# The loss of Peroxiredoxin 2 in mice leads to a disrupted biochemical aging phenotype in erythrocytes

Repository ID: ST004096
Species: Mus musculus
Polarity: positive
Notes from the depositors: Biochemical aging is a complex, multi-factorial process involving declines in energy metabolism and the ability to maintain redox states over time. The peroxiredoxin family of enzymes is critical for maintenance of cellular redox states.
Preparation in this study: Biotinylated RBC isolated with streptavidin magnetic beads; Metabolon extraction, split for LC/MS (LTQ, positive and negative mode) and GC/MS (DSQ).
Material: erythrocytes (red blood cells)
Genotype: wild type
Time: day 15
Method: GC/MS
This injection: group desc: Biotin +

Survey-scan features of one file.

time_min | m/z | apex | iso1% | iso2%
3.02 | 171.4 | 1.7e6 | - | -
3.03 | 188.2 | 2.0e8 | - | -
3.03 | 185.6 | 1.5e7 | - | -
3.03 | 77.3 | 7.7e7 | - | -
3.03 | 99.0 | 1.0e7 | - | -
3.03 | 170.4 | 4.4e5 | - | -
3.04 | 187.3 | 1.8e8 | - | -
3.04 | 237.1 | 2.5e6 | - | -
3.04 | 183.4 | 2.2e6 | - | -
3.04 | 182.6 | 1.5e6 | - | -
3.06 | 221.1 | 9.6e7 | 24 | 12
3.06 | 220.1 | 9.2e6 | - | -
3.06 | 205.1 | 7.4e6 | 22 | -
3.06 | 191.1 | 4.0e6 | - | -
3.06 | 219.2 | 2.2e6 | - | -
3.06 | 146.1 | 1.2e6 | - | -
3.06 | 217.9 | 9.9e5 | - | -
3.06 | 95.2 | 9.7e5 | - | -
3.06 | 217.1 | 4.8e5 | - | -
3.06 | 96.1 | 4.5e5 | - | -
3.06 | 219.8 | 1.4e6 | - | -
3.09 | 146.4 | 6.0e5 | - | -
3.10 | 71.9 | 6.3e6 | - | -
3.12 | 145.2 | 3.9e5 | - | -
3.12 | 130.1 | 4.3e6 | - | -
3.12 | 144.1 | 1.5e6 | - | -
3.13 | 129.4 | 4.5e5 | - | -
3.15 | 151.1 | 7.7e5 | - | -
3.15 | 244.1 | 3.8e5 | 20 | 7
3.18 | 147.1 | 9.5e6 | 15 | 9
3.18 | 153.0 | 5.1e6 | - | -
3.18 | 155.0 | 1.8e6 | 17 | 7
3.18 | 154.1 | 1.1e6 | - | -
3.18 | 181.1 | 8.6e5 | - | -
3.18 | 131.0 | 7.3e5 | - | -
3.18 | 146.2 | 7.2e5 | - | -
3.18 | 152.0 | 6.0e5 | - | -
3.18 | 145.6 | 4.7e5 | - | -
3.18 | 93.0 | 3.7e5 | 11 | -
3.18 | 66.9 | 3.1e5 | - | -
